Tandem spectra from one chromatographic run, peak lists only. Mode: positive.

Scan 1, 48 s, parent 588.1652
<pre>
* 86.096 -> 4
* 230.042 -> 100
* 231.046 -> 13
* 381.116 -> 25
</pre>

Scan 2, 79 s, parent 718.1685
<pre>
* 119.049 -> 9
* 147.044 -> 9
* 175.039 -> 37
* 181.050 -> 13
* 207.065 -> 100
* 208.068 -> 14
</pre>

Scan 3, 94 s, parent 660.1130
<pre>
* 238.038 -> 10
* 246.006 -> 7
* 256.049 -> 6
* 264.017 -> 100
* 265.021 -> 10
* 282.028 -> 97
* 283.031 -> 8
* 453.060 -> 98
* 454.063 -> 22
* 471.071 -> 5
</pre>

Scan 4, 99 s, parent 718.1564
<pre>
* 119.049 -> 7
* 147.044 -> 9
* 175.039 -> 36
* 181.049 -> 14
* 207.065 -> 100
* 208.069 -> 10
</pre>

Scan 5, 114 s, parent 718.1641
<pre>
* 119.049 -> 8
* 147.044 -> 10
* 175.039 -> 36
* 181.050 -> 18
* 207.065 -> 100
* 208.069 -> 11
</pre>

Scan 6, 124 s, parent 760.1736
<pre>
* 119.049 -> 6
* 147.044 -> 8
* 175.039 -> 38
* 181.050 -> 17
* 207.065 -> 100
* 208.069 -> 11
</pre>

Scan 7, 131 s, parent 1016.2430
<pre>
* 70.065 -> 4
* 194.042 -> 12
* 201.063 -> 5
* 275.070 -> 4
* 304.072 -> 36
* 305.074 -> 6
* 315.061 -> 5
* 350.102 -> 5
* 475.062 -> 5
* 475.126 -> 100
* 476.127 -> 33
* 477.126 -> 5
* 519.118 -> 14
</pre>

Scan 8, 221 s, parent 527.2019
<pre>
* 315.049 -> 10
* 331.081 -> 100
* 332.084 -> 18
* 393.210 -> 47
* 394.215 -> 11
* 411.221 -> 92
* 412.224 -> 28
* 429.231 -> 64
* 430.235 -> 19
* 447.242 -> 52
* 448.246 -> 13
* 491.179 -> 7
* 509.188 -> 17
* 527.200 -> 62
</pre>

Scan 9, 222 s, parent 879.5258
<pre>
* 213.164 -> 6
* 241.195 -> 4
* 337.253 -> 5
* 355.263 -> 100
* 356.267 -> 21
* 373.274 -> 57
* 374.277 -> 12
</pre>

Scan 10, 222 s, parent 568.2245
<pre>
* 393.210 -> 37
* 394.212 -> 8
* 411.221 -> 73
* 412.224 -> 20
* 429.231 -> 53
* 430.235 -> 17
* 447.242 -> 45
* 448.245 -> 13
* 491.178 -> 7
* 509.189 -> 15
* 527.199 -> 100
* 528.202 -> 27
* 545.210 -> 19
* 546.212 -> 6
</pre>

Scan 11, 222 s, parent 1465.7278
<pre>
* 337.252 -> 4
* 355.263 -> 100
* 356.267 -> 16
* 373.274 -> 79
* 374.277 -> 12
</pre>

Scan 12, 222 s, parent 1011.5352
<pre>
* 337.251 -> 5
* 355.263 -> 100
* 356.267 -> 20
* 373.274 -> 95
* 374.277 -> 18
* 391.285 -> 6
* 408.311 -> 20
* 409.314 -> 5
</pre>

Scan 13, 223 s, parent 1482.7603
<pre>
* 337.253 -> 5
* 355.263 -> 100
* 356.267 -> 17
* 373.274 -> 88
* 374.277 -> 14
* 391.283 -> 5
* 408.311 -> 15
</pre>

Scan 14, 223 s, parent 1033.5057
<pre>
* 142.938 -> 9
* 355.264 -> 50
* 356.267 -> 14
* 373.274 -> 39
* 374.277 -> 16
* 411.221 -> 8
* 411.289 -> 6
* 413.266 -> 100
* 414.270 -> 23
* 429.232 -> 7
* 429.300 -> 21
* 430.303 -> 5
* 527.200 -> 28
* 528.201 -> 9
</pre>

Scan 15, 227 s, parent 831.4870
<pre>
* 351.232 -> 7
* 353.248 -> 8
* 354.251 -> 6
* 355.263 -> 6
* 369.242 -> 7
* 371.258 -> 7
* 372.262 -> 5
* 373.274 -> 15
* 374.277 -> 5
* 387.253 -> 11
* 405.264 -> 9
* 427.246 -> 100
* 428.249 -> 23
</pre>

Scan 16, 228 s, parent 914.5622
<pre>
* 86.096 -> 6
* 159.117 -> 5
* 247.170 -> 5
* 353.248 -> 30
* 354.251 -> 9
* 355.263 -> 39
* 356.268 -> 8
* 371.258 -> 27
* 372.261 -> 8
* 373.274 -> 100
* 374.277 -> 27
* 408.310 -> 8
* 413.266 -> 29
* 427.245 -> 19
</pre>

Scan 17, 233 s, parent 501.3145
<pre>
* 81.070 -> 76
* 95.086 -> 100
* 107.085 -> 78
* 109.101 -> 74
* 119.085 -> 92
* 121.101 -> 90
* 145.101 -> 75
* 147.117 -> 74
* 157.102 -> 75
* 159.117 -> 89
* 161.132 -> 68
* 173.133 -> 78
* 187.148 -> 85
* 501.321 -> 65
</pre>

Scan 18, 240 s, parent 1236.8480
<pre>
* 245.153 -> 9
* 253.159 -> 8
* 271.169 -> 19
* 317.226 -> 10
* 335.237 -> 32
* 353.248 -> 100
* 354.251 -> 19
* 371.258 -> 47
* 372.262 -> 9
* 389.269 -> 71
* 390.272 -> 12
* 407.279 -> 53
* 408.283 -> 10
* 424.306 -> 37
</pre>

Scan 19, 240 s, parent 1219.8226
<pre>
* 245.153 -> 10
* 253.159 -> 9
* 271.169 -> 20
* 307.241 -> 6
* 317.226 -> 11
* 335.237 -> 37
* 336.240 -> 7
* 353.248 -> 100
* 354.251 -> 20
* 371.258 -> 49
* 372.262 -> 9
* 389.269 -> 61
* 390.272 -> 12
* 407.279 -> 24
</pre>

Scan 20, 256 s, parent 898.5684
<pre>
* 337.251 -> 5
* 355.263 -> 74
* 356.266 -> 16
* 357.279 -> 20
* 358.282 -> 5
* 373.274 -> 100
* 374.277 -> 21
* 391.284 -> 9
* 392.322 -> 4
* 426.321 -> 14
</pre>

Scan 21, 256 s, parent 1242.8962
<pre>
* 245.153 -> 4
* 319.241 -> 4
* 337.252 -> 7
* 355.263 -> 100
* 356.266 -> 29
* 373.273 -> 96
* 374.277 -> 27
* 391.284 -> 5
* 426.321 -> 21
* 427.324 -> 7
</pre>

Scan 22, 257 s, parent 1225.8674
<pre>
* 213.164 -> 5
* 245.153 -> 5
* 319.241 -> 4
* 337.252 -> 7
* 355.263 -> 100
* 356.266 -> 18
* 373.273 -> 71
* 374.277 -> 12
</pre>

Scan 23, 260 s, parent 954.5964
<pre>
* 269.189 -> 5
* 355.263 -> 7
* 373.273 -> 4
* 395.294 -> 40
* 396.297 -> 9
* 413.305 -> 100
* 414.308 -> 23
* 448.342 -> 9
* 466.352 -> 75
* 467.355 -> 19
</pre>

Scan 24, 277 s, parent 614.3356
<pre>
* 95.086 -> 5
* 133.101 -> 7
* 162.055 -> 100
* 190.050 -> 24
* 208.061 -> 70
* 355.263 -> 10
* 401.342 -> 10
* 462.269 -> 12
* 527.303 -> 18
* 528.308 -> 9
* 545.314 -> 17
* 573.310 -> 12
* 591.321 -> 69
* 592.325 -> 25
</pre>

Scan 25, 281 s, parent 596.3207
<pre>
* 162.055 -> 100
* 163.059 -> 8
* 190.050 -> 45
* 191.053 -> 4
* 208.060 -> 87
* 209.064 -> 8
</pre>

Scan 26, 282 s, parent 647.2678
<pre>
* 115.039 -> 9
* 148.076 -> 4
* 190.086 -> 5
* 205.097 -> 6
* 255.112 -> 12
* 271.144 -> 5
* 286.130 -> 4
* 299.138 -> 100
* 300.142 -> 18
* 301.117 -> 6
* 327.133 -> 5
* 441.165 -> 4
* 443.179 -> 5
* 647.269 -> 11
</pre>

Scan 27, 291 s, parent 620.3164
<pre>
* 230.042 -> 100
* 231.046 -> 9
* 413.265 -> 14
* 414.270 -> 6
* 620.318 -> 23
</pre>

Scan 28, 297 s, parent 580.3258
<pre>
* 81.070 -> 4
* 95.086 -> 5
* 146.060 -> 100
* 147.064 -> 7
* 162.056 -> 5
* 174.055 -> 54
* 188.107 -> 4
* 192.065 -> 69
* 193.068 -> 5
* 203.118 -> 7
* 208.060 -> 5
* 349.190 -> 6
* 405.252 -> 4
</pre>

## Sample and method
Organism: Mus musculus
Instrument: Q Exactive
Preparation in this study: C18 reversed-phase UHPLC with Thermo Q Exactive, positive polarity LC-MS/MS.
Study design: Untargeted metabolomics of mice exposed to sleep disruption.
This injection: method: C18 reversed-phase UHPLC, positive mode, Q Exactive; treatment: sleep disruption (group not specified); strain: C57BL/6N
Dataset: ONR MouseStudy
MassIVE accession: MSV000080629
